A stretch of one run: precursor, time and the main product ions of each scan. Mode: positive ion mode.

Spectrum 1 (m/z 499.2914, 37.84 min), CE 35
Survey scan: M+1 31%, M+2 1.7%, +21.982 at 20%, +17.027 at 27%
265.192 5
274.993 3
299.282 3
317.218 3
329.120 3
335.240 17
337.383 14
353.222 4
367.194 4
371.309 3
409.235 3
418.303 4
425.269 24
427.376 22
439.309 3
453.207 5
455.342 20
461.305 33
463.195 100
471.292 3
481.258 36
490.277 3

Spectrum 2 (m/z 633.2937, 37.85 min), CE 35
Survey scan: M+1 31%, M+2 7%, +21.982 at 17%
460.243 3
478.224 1
510.187 3
601.181 100

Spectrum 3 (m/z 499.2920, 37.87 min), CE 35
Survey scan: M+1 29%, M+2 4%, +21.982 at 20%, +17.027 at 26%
317.142 5
319.203 9
335.165 13
337.318 28
347.223 5
351.130 4
352.383 4
353.135 8
367.290 15
369.076 7
407.212 6
418.167 7
421.155 4
425.261 34
427.314 19
453.136 12
455.174 17
461.209 41
463.220 100
480.586 8
481.334 42
490.096 7

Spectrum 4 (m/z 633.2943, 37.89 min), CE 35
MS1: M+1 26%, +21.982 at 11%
460.197 3
478.193 2
510.222 3
601.171 100
615.061 1

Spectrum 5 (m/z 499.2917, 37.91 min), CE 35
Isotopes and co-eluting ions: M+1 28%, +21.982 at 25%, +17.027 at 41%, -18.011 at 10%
223.204 6
319.261 7
335.153 16
337.154 18
353.265 9
367.264 6
369.215 5
371.207 10
379.218 6
381.262 6
409.292 9
418.191 5
425.329 21
427.295 26
447.350 6
453.180 7
455.410 15
461.213 34
463.296 100
467.238 5
481.199 61
490.024 9

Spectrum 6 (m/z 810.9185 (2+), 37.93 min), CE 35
308.325 4
666.065 22
679.863 50
680.535 43
722.628 22
728.065 8
736.386 100
737.019 71
788.056 32
788.911 4
792.774 6
793.522 9
801.698 5
994.501 7
995.549 4
1065.443 10
1066.458 5
1164.501 27
1165.528 15
1166.643 3
1221.584 10
1222.551 7

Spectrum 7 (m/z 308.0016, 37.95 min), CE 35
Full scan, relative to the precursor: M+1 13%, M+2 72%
174.997 9
180.173 3
201.993 32
208.101 8
209.180 10
216.009 3
223.041 3
237.946 3
244.070 90
245.086 12
265.918 46
279.984 100

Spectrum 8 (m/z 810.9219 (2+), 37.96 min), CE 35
308.297 3
456.153 2
666.092 13
680.068 51
681.018 4
722.618 14
727.715 6
736.582 100
737.472 7
787.874 10
788.582 8
792.810 3
793.440 5
794.078 3
801.677 3
994.449 4
1065.466 8
1066.517 3
1164.533 17
1165.592 10
1221.624 6
1222.604 4

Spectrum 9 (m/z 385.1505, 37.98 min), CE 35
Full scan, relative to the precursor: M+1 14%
155.102 6
167.091 24
179.040 35
197.123 51
221.053 38
223.136 100
233.136 22
235.238 5
245.064 20
247.056 12
251.094 11
263.090 51
265.103 56
281.073 24
283.166 8
289.181 3
299.032 38
301.047 5
319.193 3
331.207 3
349.066 8
367.162 29

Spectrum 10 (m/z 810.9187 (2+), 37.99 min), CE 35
308.175 2
439.060 2
456.248 2
666.075 16
679.830 31
680.455 27
722.618 15
727.689 5
736.585 100
737.477 7
787.923 11
788.530 10
793.131 7
793.962 3
801.715 4
994.408 4
1065.472 8
1066.514 3
1164.518 17
1165.556 9
1221.578 7
1222.627 5

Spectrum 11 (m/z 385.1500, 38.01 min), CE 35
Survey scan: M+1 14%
151.174 5
155.094 8
167.102 26
179.118 45
197.063 78
221.118 62
223.143 100
233.103 29
235.127 5
245.130 34
247.121 13
251.074 15
263.065 61
265.160 73
281.123 31
283.119 14
299.053 46
301.194 7
319.216 5
331.035 5
349.164 10
367.151 38

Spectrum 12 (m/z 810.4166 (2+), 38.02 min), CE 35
308.181 3
665.849 10
666.516 6
680.052 53
680.871 6
722.645 16
727.755 5
736.576 100
737.476 7
787.821 12
788.553 12
792.701 2
793.611 7
801.669 4
994.479 4
1065.471 7
1066.446 4
1164.490 17
1165.555 9
1166.486 3
1221.538 8
1222.573 5

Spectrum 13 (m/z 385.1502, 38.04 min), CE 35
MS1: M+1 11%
155.047 9
167.042 30
179.074 45
197.046 74
221.049 57
223.101 100
233.146 35
235.096 7
245.125 29
247.151 16
251.023 16
263.039 60
265.082 74
281.080 35
283.126 11
289.034 7
299.022 52
301.198 8
319.205 6
349.136 11
367.095 42
376.094 5

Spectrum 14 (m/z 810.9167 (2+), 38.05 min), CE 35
308.273 3
665.885 11
666.499 6
680.028 52
680.977 7
722.583 15
727.995 6
736.589 100
737.453 8
787.872 11
788.506 10
793.246 6
794.026 3
801.658 4
994.423 4
1065.531 7
1066.507 4
1164.530 17
1165.551 9
1166.564 2
1221.547 8
1222.682 4

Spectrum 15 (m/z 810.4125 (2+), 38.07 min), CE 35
308.179 2
666.102 15
680.025 51
680.922 5
722.408 9
723.009 6
728.074 3
736.577 100
737.459 8
788.104 16
788.997 3
792.738 4
793.582 7
801.712 5
994.480 5
1065.448 9
1066.452 4
1164.530 17
1165.542 11
1166.472 3
1221.558 8
1222.589 4

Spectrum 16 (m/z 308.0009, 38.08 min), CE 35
175.012 8
180.049 3
202.079 28
208.099 7
209.114 9
216.028 2
222.939 2
238.039 3
244.041 90
245.069 13
265.960 50
280.002 100
289.110 1

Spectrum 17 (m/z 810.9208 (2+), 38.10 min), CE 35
308.271 4
665.887 12
666.513 10
679.824 46
680.478 41
722.656 22
728.075 7
736.368 100
736.998 69
788.088 29
788.967 3
793.214 14
794.038 3
801.662 5
994.408 7
995.498 3
1065.468 11
1066.496 5
1164.538 28
1165.587 16
1221.524 11
1222.590 7

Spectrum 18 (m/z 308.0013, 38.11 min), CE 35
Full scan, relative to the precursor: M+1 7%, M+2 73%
175.040 8
180.140 3
202.060 30
208.064 7
209.189 9
216.135 2
223.007 2
238.012 3
244.058 89
245.065 13
266.003 50
279.999 100

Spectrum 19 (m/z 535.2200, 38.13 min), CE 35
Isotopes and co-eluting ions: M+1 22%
317.236 3
335.179 40
351.192 100
367.156 14
368.189 15
369.196 44
370.218 8
371.134 13
373.235 15
403.284 11
423.133 3
457.295 3
461.519 4
463.264 6
473.292 4
489.295 9
491.408 31
497.312 7
499.294 17
505.320 3
506.982 6
517.234 25

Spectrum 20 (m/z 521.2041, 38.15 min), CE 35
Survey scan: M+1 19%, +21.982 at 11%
193.155 9
207.240 3
309.297 5
335.097 13
341.152 12
351.142 14
352.179 2
353.182 2
359.192 6
367.161 18
369.252 100
377.145 2
389.217 4
393.156 2
411.466 2
433.201 2
450.933 2
453.358 3
461.133 2
475.204 8
477.325 44
503.204 29

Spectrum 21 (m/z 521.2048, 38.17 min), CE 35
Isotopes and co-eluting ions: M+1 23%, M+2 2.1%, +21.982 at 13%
193.116 16
235.134 1
335.209 5
341.269 8
351.241 2
353.335 1
355.264 1
359.241 2
367.270 11
369.157 32
371.259 1
389.107 2
437.044 2
449.360 2
467.008 1
475.169 2
477.420 21
485.309 3
503.104 100

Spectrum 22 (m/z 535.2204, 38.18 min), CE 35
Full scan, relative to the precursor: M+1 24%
207.041 6
317.196 8
333.222 4
335.137 38
351.143 100
367.097 8
369.317 18
370.373 4
373.331 8
383.136 5
403.238 9
406.379 4
425.304 6
435.396 3
461.386 5
463.181 3
489.392 9
491.437 46
497.262 6
499.247 17
507.467 4
517.303 37

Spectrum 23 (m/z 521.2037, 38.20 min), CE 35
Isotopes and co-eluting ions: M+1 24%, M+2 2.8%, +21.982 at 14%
193.101 14
341.173 2
367.206 3
369.262 4
467.049 2
477.365 2
485.172 4
503.038 100

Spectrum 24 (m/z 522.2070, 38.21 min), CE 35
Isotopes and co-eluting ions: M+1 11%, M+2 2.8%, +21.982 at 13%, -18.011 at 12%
193.081 10
194.138 5
367.140 3
368.325 1
369.227 3
370.256 2
468.006 2
477.318 2
478.319 3
486.241 4
504.033 100

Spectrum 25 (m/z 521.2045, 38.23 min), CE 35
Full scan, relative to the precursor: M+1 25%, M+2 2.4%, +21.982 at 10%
193.059 12
367.277 1
369.234 3
467.207 1
485.239 4
503.028 100

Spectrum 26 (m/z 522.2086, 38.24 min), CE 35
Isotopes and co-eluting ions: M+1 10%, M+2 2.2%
193.160 17
194.018 12
235.298 1
255.133 2
278.277 1
302.004 2
338.231 1
342.153 5
349.268 1
352.156 2
367.261 10
368.170 8
369.308 8
370.286 13
399.330 1
416.200 2
433.201 1
478.193 11
478.876 2
486.181 4
504.122 100
505.234 2

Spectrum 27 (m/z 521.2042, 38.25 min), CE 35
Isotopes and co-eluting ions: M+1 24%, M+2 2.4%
193.054 14
367.222 2
369.252 2
467.137 2
485.180 2
503.073 100

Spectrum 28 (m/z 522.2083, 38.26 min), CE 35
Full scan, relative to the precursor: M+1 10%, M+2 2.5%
193.166 23
194.104 5
251.077 2
338.004 2
342.168 2
354.968 2
356.288 2
367.299 10
368.350 9
369.266 11
370.203 11
416.443 3
450.198 2
460.360 2
462.084 2
468.277 2
476.406 2
478.400 11
486.273 6
490.176 2
503.091 4
504.181 100

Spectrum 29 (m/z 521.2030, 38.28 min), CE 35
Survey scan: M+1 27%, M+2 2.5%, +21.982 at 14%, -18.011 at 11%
193.182 14
367.210 4
369.266 3
477.273 1
485.232 5
503.066 100

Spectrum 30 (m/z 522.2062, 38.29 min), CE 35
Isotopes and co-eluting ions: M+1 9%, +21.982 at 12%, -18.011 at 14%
193.074 9
194.212 6
236.218 1
337.295 1
359.180 1
360.226 2
367.167 5
368.187 5
369.178 5
370.180 4
416.282 2
468.151 1
478.426 3
486.193 3
504.030 100

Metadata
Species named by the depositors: Eucalyptus camaldulensis
Mass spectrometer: LTQ-FT (Thermo Fisher Scientific)
Sample: organism: Eucalyptus camaldulensis; isolate: KDRI2022_SE32_EC0001; tissue: leaf
Title: Eucalyptus camaldulensis leaf metabolite analysis
